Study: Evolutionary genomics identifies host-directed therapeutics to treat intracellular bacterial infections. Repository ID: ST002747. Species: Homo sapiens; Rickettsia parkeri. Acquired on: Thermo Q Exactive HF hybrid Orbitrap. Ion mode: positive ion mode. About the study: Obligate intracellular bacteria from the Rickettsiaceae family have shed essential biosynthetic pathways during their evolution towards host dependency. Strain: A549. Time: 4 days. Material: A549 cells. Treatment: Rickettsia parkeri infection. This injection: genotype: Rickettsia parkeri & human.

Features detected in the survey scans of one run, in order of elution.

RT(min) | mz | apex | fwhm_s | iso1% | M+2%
1.01 | 100.0138 | 2.7e6 | 1 | - | -
1.01 | 99.0125 | 2.7e6 | 1 | - | -
1.01 | 101.5087 | 2.0e6 | 1 | - | -
1.01 | 136.0618 | 1.4e6 | 1 | - | -
1.01 | 138.9800 | 1.3e6 | 1 | - | -
1.01 | 99.0106 | 1.2e6 | 1 | - | -
1.01 | 155.9742 | 9.8e5 | 2 | - | -
1.01 | 100.0111 | 9.1e5 | 1 | - | -
1.01 | 265.8894 | 5.9e5 | 1 | - | -
1.02 | 95.0491 | 2.7e6 | 1 | - | -
1.02 | 355.0406 | 2.6e6 | 1 | - | -
1.02 | 118.9674 | 2.5e6 | 1 | - | -
1.02 | 302.9208 | 2.5e6 | 1 | - | -
1.02 | 98.9613 | 2.4e6 | 1 | - | -
1.02 | 233.1118 | 2.3e6 | 1 | - | -
1.02 | 291.8840 | 2.3e6 | 7 | - | -
1.02 | 182.9618 | 2.3e6 | 1 | - | -
1.02 | 167.1542 | 2.3e6 | 1 | - | -
1.02 | 114.9563 | 2.2e6 | 1 | - | -
1.02 | 286.8547 | 2.1e6 | 1 | - | -
1.02 | 111.0917 | 2.1e6 | 1 | - | -
1.02 | 114.9641 | 2.0e6 | 1 | - | -
1.02 | 158.9722 | 1.8e6 | 1 | - | -
1.02 | 157.9737 | 1.7e6 | 3 | - | -
1.02 | 212.0740 | 1.6e6 | 2 | - | -
1.02 | 209.9458 | 1.6e6 | 3 | - | -
1.02 | 117.9798 | 1.5e6 | 1 | - | -
1.02 | 100.9321 | 1.4e6 | 4 | - | -
1.02 | 314.8494 | 1.4e6 | 2 | - | -
1.02 | 107.5173 | 1.3e6 | 2 | - | -
1.02 | 200.9722 | 1.3e6 | 1 | - | -
1.02 | 163.9648 | 1.3e6 | 1 | - | -
1.02 | 95.9734 | 1.3e6 | 3 | - | -
1.02 | 272.9021 | 1.3e6 | 1 | - | -
1.02 | 304.9023 | 1.2e6 | 3 | - | -
1.02 | 466.7228 | 1.2e6 | 4 | - | -
1.02 | 96.9719 | 1.2e6 | 2 | - | -
1.02 | 72.0808 | 1.2e6 | 2 | - | -
1.02 | 100.9568 | 1.1e6 | 1 | - | -
1.02 | 363.8008 | 1.1e6 | 2 | - | -
1.02 | 304.9160 | 1.0e6 | 1 | - | -
1.02 | 331.9166 | 9.7e5 | 7 | - | -
1.02 | 126.9674 | 9.4e5 | 1 | - | -
1.02 | 334.8073 | 9.1e5 | 4 | - | -
1.02 | 436.7274 | 8.9e5 | 2 | - | -
1.02 | 318.9075 | 8.0e5 | 3 | - | -
1.02 | 390.8372 | 7.8e5 | 2 | - | -
1.02 | 386.7794 | 7.7e5 | 2 | - | -
1.02 | 391.8081 | 7.3e5 | 3 | - | -
1.02 | 290.9125 | 7.3e5 | 2 | - | -
1.02 | 119.9752 | 7.0e5 | 2 | - | -
1.02 | 219.1742 | 7.0e5 | 1 | - | -
1.02 | 370.7934 | 6.8e5 | 2 | - | -
1.02 | 210.0583 | 6.7e5 | 2 | - | -
1.02 | 116.9517 | 6.5e5 | 1 | - | -
1.02 | 306.9154 | 6.4e5 | 1 | - | -
1.02 | 100.1120 | 6.1e5 | 3 | - | -
1.02 | 365.8000 | 6.1e5 | 4 | - | -
1.02 | 193.9298 | 5.8e5 | 1 | - | -
1.02 | 105.5199 | 5.4e5 | 2 | - | -
1.02 | 290.8874 | 5.2e5 | 3 | - | -
1.02 | 89.9399 | 5.1e5 | 2 | - | -
1.02 | 147.9519 | 4.8e5 | 2 | - | -
1.02 | 118.9428 | 4.8e5 | 1 | - | -
1.02 | 98.9712 | 3.9e5 | 7 | - | -
1.02 | 160.9693 | 3.8e5 | 7 | - | -
1.02 | 282.8833 | 3.5e5 | 2 | - | -
1.02 | 118.0862 | 1.7e6 | 2 | - | -
1.02 | 116.1070 | 1.6e6 | 2 | - | -
1.02 | 313.9285 | 1.2e6 | 3 | - | -
1.02 | 195.9934 | 9.0e5 | 2 | - | -
1.02 | 300.8971 | 7.2e5 | 4 | - | -
1.02 | 133.9269 | 7.1e5 | 3 | - | -
1.02 | 174.9568 | 6.6e5 | 6 | - | -
1.02 | 293.8831 | 3.9e5 | 5 | - | -
1.03 | 329.0049 | 8.9e5 | 4 | - | -
1.04 | 131.9617 | 2.1e6 | 3 | - | -
1.04 | 96.9612 | 7.7e5 | 6 | - | -
1.04 | 201.8652 | 3.3e5 | 8 | - | -
1.04 | 228.0686 | 2.5e5 | 10 | - | -
1.04 | 128.9507 | 2.6e6 | 6 | - | -
1.04 | 131.9297 | 2.2e6 | 3 | - | -
1.04 | 145.9791 | 2.2e6 | 3 | - | -
1.04 | 211.0964 | 2.0e6 | 2 | - | -
1.04 | 233.9147 | 1.7e6 | 2 | - | -
1.04 | 235.9129 | 1.4e6 | 2 | - | -
1.04 | 120.1019 | 1.1e6 | 3 | - | -
1.04 | 133.9599 | 1.0e6 | 3 | - | -
1.04 | 147.9773 | 9.8e5 | 3 | - | -
1.04 | 184.1695 | 9.7e5 | 2 | - | -
1.04 | 324.2378 | 8.0e5 | 2 | - | -
1.04 | 362.8020 | 6.9e5 | 3 | - | -
1.04 | 356.7666 | 6.4e5 | 3 | - | -
1.04 | 71.9709 | 5.4e5 | 6 | - | -
1.04 | 714.5725 | 5.4e5 | 4 | - | -
1.04 | 147.0129 | 4.5e5 | 3 | - | -
1.04 | 71.9721 | 4.0e5 | 9 | - | -
1.04 | 274.1646 | 4.0e5 | 4 | - | -
1.04 | 279.8574 | 3.9e5 | 7 | - | -
1.04 | 158.9978 | 3.9e5 | 3 | - | -
1.04 | 460.7796 | 3.6e5 | 3 | - | -
1.04 | 621.6888 | 2.7e5 | 4 | - | -
1.05 | 224.1855 | 2.7e6 | 2 | - | -
1.05 | 149.0596 | 2.1e6 | 2 | - | -
1.05 | 320.8839 | 2.0e6 | 11 | - | -
1.05 | 395.7952 | 1.8e6 | 5 | - | -
1.05 | 303.9040 | 1.7e6 | 8 | - | -
1.05 | 141.9541 | 1.5e6 | 2 | - | -
1.05 | 277.8598 | 1.5e6 | 3 | - | -
1.05 | 354.7687 | 1.3e6 | 3 | - | -
1.05 | 313.1431 | 1.1e6 | 10 | - | -
1.05 | 204.1018 | 1.1e6 | 2 | - | -
1.05 | 495.7200 | 9.9e5 | 3 | - | -
1.05 | 604.3840 | 9.4e5 | 3 | - | -
1.05 | 397.7938 | 8.9e5 | 4 | - | -
1.05 | 295.8704 | 8.6e5 | 5 | - | -
1.05 | 432.8357 | 7.6e5 | 4 | - | -
1.05 | 131.1067 | 7.2e5 | 3 | - | -
1.05 | 404.8276 | 6.8e5 | 3 | - | -
1.05 | 170.9609 | 6.8e5 | 13 | - | -
1.05 | 197.0008 | 6.6e5 | 9 | - | -
1.05 | 322.8829 | 6.2e5 | 13 | - | -
1.05 | 509.7455 | 6.1e5 | 8 | - | -
1.05 | 204.1230 | 5.8e5 | 2 | - | -
1.05 | 642.6430 | 5.5e5 | 3 | - | -
1.05 | 158.1539 | 5.4e5 | 6 | - | -
1.05 | 497.7192 | 5.3e5 | 3 | - | -
1.05 | 165.1023 | 5.3e5 | 2 | - | -
1.05 | 379.8294 | 5.2e5 | 3 | - | -
1.05 | 363.8140 | 4.7e5 | 4 | - | -
1.05 | 192.1381 | 4.5e5 | 26 | - | -
1.05 | 150.0912 | 4.4e5 | 2 | - | -
1.05 | 222.0118 | 4.2e5 | 2 | - | -
1.05 | 89.0597 | 3.5e5 | 2 | - | -
1.05 | 141.9277 | 2.8e5 | 5 | - | -
1.05 | 437.7970 | 2.8e5 | 3 | - | -
1.06 | 161.0742 | 2.1e6 | 2 | - | -
1.06 | 357.8230 | 1.9e6 | 5 | 19 | -
1.06 | 409.8194 | 1.7e6 | 6 | 19 | 26
1.06 | 180.1593 | 1.6e6 | 2 | - | -
1.06 | 400.8449 | 1.6e6 | 9 | - | -
1.06 | 503.7533 | 1.4e6 | 4 | 39 | -
1.06 | 355.8758 | 1.2e6 | 4 | - | -
1.06 | 377.8290 | 1.1e6 | 5 | - | -
1.06 | 130.9664 | 1.1e6 | 6 | - | -
1.06 | 623.6844 | 1.1e6 | 4 | 26 | 42
1.06 | 582.6576 | 1.1e6 | 4 | - | -
1.06 | 462.7267 | 1.0e6 | 4 | - | -
1.06 | 403.8285 | 1.0e6 | 6 | - | -
1.06 | 260.1498 | 9.7e5 | 4 | - | -
1.06 | 316.8910 | 8.2e5 | 11 | - | -
1.06 | 437.8140 | 8.1e5 | 4 | - | -
1.06 | 538.7225 | 7.8e5 | 5 | 30 | -
1.06 | 115.0754 | 7.7e5 | 4 | - | -
1.06 | 107.0703 | 7.5e5 | 3 | - | -
1.06 | 190.9782 | 7.5e5 | 10 | - | -
1.06 | 334.9096 | 7.2e5 | 6 | - | -
1.06 | 651.6791 | 6.3e5 | 6 | - | -
1.06 | 512.7280 | 5.4e5 | 6 | - | -
1.06 | 112.5194 | 5.1e5 | 5 | - | -
1.06 | 400.8216 | 5.1e5 | 8 | - | -
1.06 | 643.6471 | 4.9e5 | 4 | - | -
1.06 | 553.7541 | 4.6e5 | 5 | - | -
1.06 | 510.7287 | 4.2e5 | 3 | - | -
1.06 | 555.7519 | 4.0e5 | 6 | - | -
1.06 | 382.8080 | 3.8e5 | 4 | - | -
1.06 | 82.2288 | 3.7e5 | 9 | - | -
1.06 | 477.7540 | 3.5e5 | 3 | - | -
1.06 | 641.6496 | 3.4e5 | 7 | - | -
1.06 | 579.7491 | 3.2e5 | 9 | - | -
1.06 | 393.7999 | 3.0e5 | 4 | - | -
1.06 | 288.1803 | 2.6e5 | 4 | - | -
1.06 | 228.1956 | 2.8e6 | 2 | - | -
1.06 | 177.0691 | 1.8e6 | 2 | - | -
1.06 | 183.9849 | 1.6e6 | 9 | - | -
1.06 | 231.1588 | 1.4e6 | 2 | - | -
1.06 | 125.9722 | 1.3e6 | 8 | - | -
1.06 | 64.0159 | 1.0e6 | 3 | - | -
1.06 | 137.9877 | 6.2e5 | 9 | - | -
1.06 | 82.2274 | 5.5e5 | 9 | - | -
1.06 | 399.7919 | 4.9e5 | 4 | - | -
1.06 | 88.0215 | 4.7e5 | 2 | - | -
1.06 | 392.7926 | 4.6e5 | 5 | - | -
1.06 | 653.6793 | 4.5e5 | 7 | - | -
1.06 | 189.0481 | 3.4e5 | 2 | - | -
1.07 | 241.1045 | 2.0e6 | 2 | - | -
1.07 | 279.0930 | 1.0e6 | 2 | - | -
1.07 | 185.9831 | 1.0e6 | 12 | - | -
1.07 | 264.1803 | 7.9e5 | 2 | - | -
1.07 | 272.1853 | 7.6e5 | 1 | - | -
1.07 | 122.0600 | 6.9e5 | 2 | - | -
1.07 | 127.9676 | 5.4e5 | 10 | - | -
1.07 | 171.9929 | 5.3e5 | 11 | - | -
1.07 | 255.1588 | 5.2e5 | 4 | - | -
1.07 | 432.8216 | 4.5e5 | 11 | - | -
1.07 | 70.0652 | 4.1e5 | 10 | - | -
1.07 | 551.7551 | 3.4e5 | 4 | - | -
1.07 | 241.1432 | 3.4e5 | 2 | - | -
1.07 | 155.9904 | 3.3e5 | 12 | - | -
1.07 | 178.9905 | 3.2e5 | 4 | - | -
1.07 | 153.0911 | 2.8e5 | 7 | - | -
1.07 | 199.0006 | 2.8e5 | 8 | - | -
1.07 | 158.9859 | 2.5e5 | 8 | - | -
1.08 | 171.1490 | 1.6e6 | 5 | - | -
1.08 | 111.5190 | 4.5e5 | 8 | - | -
1.08 | 433.8189 | 2.5e6 | 9 | 19 | 27
1.08 | 73.0648 | 1.1e6 | 3 | - | -
1.08 | 143.9808 | 1.0e6 | 5 | - | -
1.08 | 166.1438 | 8.5e5 | 2 | - | -
1.08 | 120.0255 | 6.3e5 | 8 | - | -
1.08 | 431.8234 | 5.7e5 | 9 | - | -
1.08 | 187.9808 | 5.3e5 | 11 | - | -
1.08 | 408.7873 | 4.9e5 | 9 | - | -
1.08 | 97.0648 | 4.7e5 | 10 | - | -
1.08 | 310.2219 | 3.5e5 | 4 | - | -
1.08 | 117.0278 | 2.9e5 | 3 | - | -
1.09 | 183.1015 | 2.5e6 | 2 | - | -
1.09 | 145.1335 | 2.3e6 | 2 | - | -
1.09 | 181.0144 | 1.8e6 | 9 | - | -
1.09 | 341.9235 | 1.6e6 | 20 | 19 | -
1.09 | 208.1541 | 1.3e6 | 3 | - | -
1.09 | 341.8927 | 1.2e6 | 2 | - | -
1.09 | 218.1386 | 1.1e6 | 2 | - | -
1.09 | 152.9948 | 1.1e6 | 8 | - | -
1.09 | 111.5219 | 9.4e5 | 7 | - | -
1.09 | 384.2952 | 8.0e5 | 2 | - | -
1.09 | 202.9960 | 6.4e5 | 10 | - | -
1.09 | 123.0804 | 5.3e5 | 8 | - | -
1.09 | 201.1121 | 4.7e5 | 3 | - | -
1.09 | 86.0600 | 3.2e5 | 5 | - | -
1.09 | 125.1073 | 2.8e5 | 9 | - | -
1.09 | 166.9986 | 2.7e5 | 6 | - | -
1.09 | 114.1277 | 2.4e5 | 5 | - | -
1.10 | 156.9907 | 6.6e5 | 9 | - | -
1.10 | 337.1226 | 2.8e5 | 4 | - | -
1.10 | 196.0479 | 2.2e6 | 13 | - | -
1.10 | 369.3514 | 1.8e6 | 2 | - | -
1.10 | 200.1643 | 8.6e5 | 2 | - | -
1.10 | 173.1647 | 7.1e5 | 1 | - | -
1.10 | 324.2014 | 6.1e5 | 4 | - | -
1.10 | 282.1910 | 3.4e5 | 4 | - | -
1.10 | 169.1223 | 3.1e5 | 5 | - | -
1.10 | 324.9244 | 3.1e5 | 5 | - | -
1.10 | 200.9722 | 2.8e5 | 16 | - | -
1.10 | 153.0108 | 2.8e5 | 4 | - | -
1.10 | 194.0965 | 2.7e5 | 3 | - | -
1.10 | 98.9722 | 2.3e5 | 7 | - | -
1.11 | 228.0074 | 1.7e6 | 9 | - | -
1.11 | 182.9758 | 1.7e6 | 13 | - | -
1.11 | 238.1284 | 1.4e6 | 3 | - | -
1.11 | 211.1328 | 1.2e6 | 8 | - | -
1.11 | 262.1648 | 1.2e6 | 2 | - | -
1.11 | 178.0353 | 1.1e6 | 3 | - | -
1.11 | 220.1330 | 8.3e5 | 1 | - | -
1.11 | 182.9397 | 5.8e5 | 9 | - | -
1.11 | 227.1276 | 5.3e5 | 4 | - | -
1.11 | 247.1538 | 4.7e5 | 1 | - | -
1.11 | 169.0858 | 4.7e5 | 3 | - | -
1.11 | 266.1598 | 4.0e5 | 5 | - | -
1.11 | 109.5240 | 4.0e5 | 9 | - | -
1.11 | 235.1539 | 3.8e5 | 3 | - | -
1.11 | 152.0164 | 3.6e5 | 1 | - | -
1.11 | 239.1640 | 2.9e5 | 3 | - | -
1.11 | 225.1483 | 2.6e5 | 5 | - | -
1.11 | 77.0388 | 2.5e5 | 2 | - | -
1.11 | 280.1390 | 1.4e6 | 2 | - | -
1.11 | 449.8137 | 1.2e6 | 12 | - | -
1.11 | 268.0629 | 1.1e6 | 3 | - | -
1.11 | 170.9850 | 1.0e6 | 8 | - | -
1.11 | 156.1383 | 8.9e5 | 3 | - | -
1.11 | 246.1698 | 8.1e5 | 3 | - | -
1.11 | 229.1434 | 7.5e5 | 2 | - | -
1.11 | 413.9931 | 7.2e5 | 3 | - | -
1.11 | 183.0096 | 6.6e5 | 9 | - | -
1.11 | 182.9974 | 6.5e5 | 18 | - | -
1.11 | 221.1019 | 6.0e5 | 2 | - | -
1.11 | 263.1124 | 5.8e5 | 1 | - | -
1.11 | 144.1019 | 4.8e5 | 4 | - | -
1.11 | 130.5333 | 4.0e5 | 7 | - | -
1.11 | 184.0177 | 3.5e5 | 8 | - | -
1.11 | 144.9914 | 3.3e5 | 3 | - | -
1.11 | 447.8182 | 3.1e5 | 6 | - | -
1.12 | 273.1671 | 2.3e6 | 2 | - | -
1.12 | 62.7953 | 9.8e5 | 3 | - | -
1.12 | 282.1546 | 9.3e5 | 3 | - | -
1.12 | 296.2429 | 8.5e5 | 2 | - | -
1.12 | 62.7963 | 6.4e5 | 2 | - | -
1.12 | 196.0167 | 4.9e5 | 8 | - | -
1.12 | 252.1810 | 4.2e5 | 5 | - | -
1.12 | 276.1441 | 3.8e5 | 4 | - | -
1.12 | 232.1540 | 2.8e5 | 3 | - | -
1.12 | 230.0050 | 2.8e5 | 7 | - | -
1.12 | 139.9846 | 2.4e5 | 14 | - | -
1.13 | 191.0848 | 2.3e6 | 2 | - | -
1.13 | 146.0269 | 7.8e5 | 2 | - | -
1.13 | 196.5494 | 4.7e5 | 8 | - | -
1.13 | 193.1070 | 3.8e5 | 2 | - | -
1.13 | 182.9775 | 1.3e6 | 10 | - | -
1.13 | 324.1650 | 8.3e5 | 2 | - | -
1.13 | 87.0441 | 6.2e5 | 3 | - | -
1.13 | 225.0148 | 5.6e5 | 6 | - | -
1.13 | 131.5335 | 5.4e5 | 8 | - | -
1.13 | 227.1641 | 5.2e5 | 4 | - | -
1.13 | 308.8577 | 5.2e5 | 13 | - | -
1.13 | 319.8885 | 4.4e5 | 13 | - | -
1.13 | 210.1335 | 4.3e5 | 2 | - | -
1.13 | 201.9910 | 3.9e5 | 8 | - | -
1.13 | 333.9130 | 2.9e5 | 9 | - | -
1.13 | 241.1430 | 2.5e5 | 3 | - | -
1.14 | 129.9586 | 1.7e6 | 17 | - | -
1.14 | 136.9999 | 1.4e6 | 18 | - | -
1.14 | 73.0648 | 1.4e6 | 3 | - | -
1.14 | 196.1179 | 1.1e6 | 2 | - | -
1.14 | 252.1440 | 9.8e5 | 2 | - | -
1.14 | 278.1596 | 9.0e5 | 3 | - | -
1.14 | 157.0834 | 6.7e5 | 2 | - | -
1.14 | 235.0262 | 6.6e5 | 2 | - | -
1.14 | 130.0863 | 4.7e5 | 4 | - | -
1.14 | 423.7900 | 4.5e5 | 8 | - | -
1.14 | 207.0175 | 3.3e5 | 7 | - | -
1.14 | 190.9670 | 2.8e5 | 15 | - | -
1.14 | 398.8498 | 2.7e5 | 5 | - | -
1.14 | 89.9399 | 2.3e5 | 4 | - | -
1.15 | 89.0597 | 1.5e6 | 3 | - | -
1.15 | 151.0965 | 4.3e5 | 4 | - | -
1.15 | 141.9653 | 4.0e5 | 4 | - | -
1.15 | 145.9884 | 2.4e5 | 4 | - | -
1.15 | 399.9774 | 2.4e5 | 3 | - | -
1.15 | 117.0910 | 2.2e6 | 3 | - | -
1.15 | 254.1597 | 2.1e6 | 2 | - | -
1.15 | 237.1331 | 1.1e6 | 2 | - | -
1.15 | 180.0219 | 8.6e5 | 11 | - | -
1.15 | 182.0221 | 8.5e5 | 8 | - | -
1.15 | 109.1012 | 6.7e5 | 2 | - | -
1.15 | 133.0859 | 6.4e5 | 2 | - | -
1.15 | 254.0473 | 4.7e5 | 3 | - | -
1.15 | 199.1692 | 4.7e5 | 3 | - | -
1.15 | 474.8459 | 4.3e5 | 8 | - | -
1.15 | 318.1909 | 3.7e5 | 6 | - | -
1.15 | 317.8895 | 2.9e5 | 8 | - | -
1.15 | 399.7920 | 2.9e5 | 3 | - | -
1.15 | 248.8630 | 2.8e5 | 5 | - | -
1.16 | 223.1176 | 1.8e6 | 2 | - | -
1.16 | 290.1596 | 1.7e6 | 2 | - | -
1.16 | 186.1488 | 8.7e5 | 2 | - | -
1.16 | 195.1228 | 8.1e5 | 2 | - | -
1.16 | 370.2587 | 5.3e5 | 2 | - | -
1.16 | 336.2015 | 5.1e5 | 3 | - | -
1.16 | 155.1066 | 4.8e5 | 5 | - | -
1.16 | 149.0233 | 4.2e5 | 4 | - | -
1.16 | 111.0917 | 2.9e5 | 4 | - | -
1.16 | 393.7997 | 2.3e5 | 8 | - | -
1.17 | 213.9827 | 2.0e6 | 20 | - | -
1.17 | 145.0971 | 1.4e6 | 2 | - | -
1.17 | 218.1386 | 8.1e5 | 3 | - | -
1.17 | 151.0325 | 5.8e5 | 1 | - | -
1.17 | 295.2113 | 5.4e5 | 2 | - | -
1.17 | 183.0321 | 4.5e5 | 8 | - | -
1.17 | 221.1383 | 3.1e5 | 2 | - | -
1.17 | 256.1543 | 2.5e5 | 3 | - | -
1.17 | 144.9922 | 2.5e5 | 5 | - | -
1.17 | 239.1488 | 2.3e5 | 4 | - | -
1.17 | 223.1540 | 1.8e6 | 2 | - | -
1.17 | 284.1702 | 1.6e6 | 2 | - | -
1.17 | 240.1805 | 1.5e6 | 2 | - | -
1.17 | 141.0910 | 4.8e5 | 2 | - | -
1.17 | 312.2380 | 3.8e5 | 3 | - | -
1.17 | 376.1898 | 3.7e5 | 2 | - | -
1.17 | 385.9619 | 3.0e5 | 3 | - | -
1.17 | 277.1215 | 2.6e5 | 2 | - | -
1.17 | 159.1015 | 2.5e5 | 3 | - | -
1.18 | 200.1280 | 1.2e6 | 2 | - | -
1.18 | 299.9124 | 2.4e5 | 10 | - | -
1.19 | 261.0725 | 7.7e5 | 2 | - | -
1.19 | 136.0215 | 6.0e5 | 4 | - | -
1.19 | 304.1754 | 5.1e5 | 4 | - | -
1.19 | 254.1961 | 3.6e5 | 4 | - | -
1.19 | 191.1640 | 2.7e5 | 2 | - | -
1.19 | 121.0232 | 2.3e5 | 10 | - | -
1.20 | 128.1069 | 1.4e6 | 2 | - | -
1.20 | 284.2066 | 3.0e5 | 2 | - | -
1.20 | 204.1231 | 2.7e5 | 4 | - | -
1.20 | 125.0597 | 2.7e5 | 2 | - | -
1.20 | 240.0316 | 2.6e5 | 4 | - | -
1.21 | 404.9464 | 1.6e6 | 2 | - | -
1.21 | 215.1253 | 1.2e6 | 2 | - | -
1.21 | 328.1964 | 1.1e6 | 2 | - | -
1.21 | 363.9197 | 8.2e5 | 2 | - | -
1.21 | 144.1382 | 6.4e5 | 2 | - | -
1.21 | 238.2011 | 6.1e5 | 2 | - | -
1.21 | 217.9899 | 5.8e5 | 2 | - | -
1.21 | 175.1329 | 5.3e5 | 2 | - | -
1.21 | 187.0963 | 2.8e5 | 4 | - | -
1.21 | 210.1335 | 8.5e5 | 3 | - | -
1.21 | 216.1957 | 4.3e5 | 2 | - | -
1.21 | 107.0702 | 4.2e5 | 2 | - | -
1.21 | 182.9697 | 3.0e5 | 5 | - | -
1.21 | 117.1022 | 2.8e5 | 4 | - | -
1.21 | 214.1443 | 2.3e5 | 13 | - | -
1.22 | 371.9459 | 5.7e5 | 3 | - | -
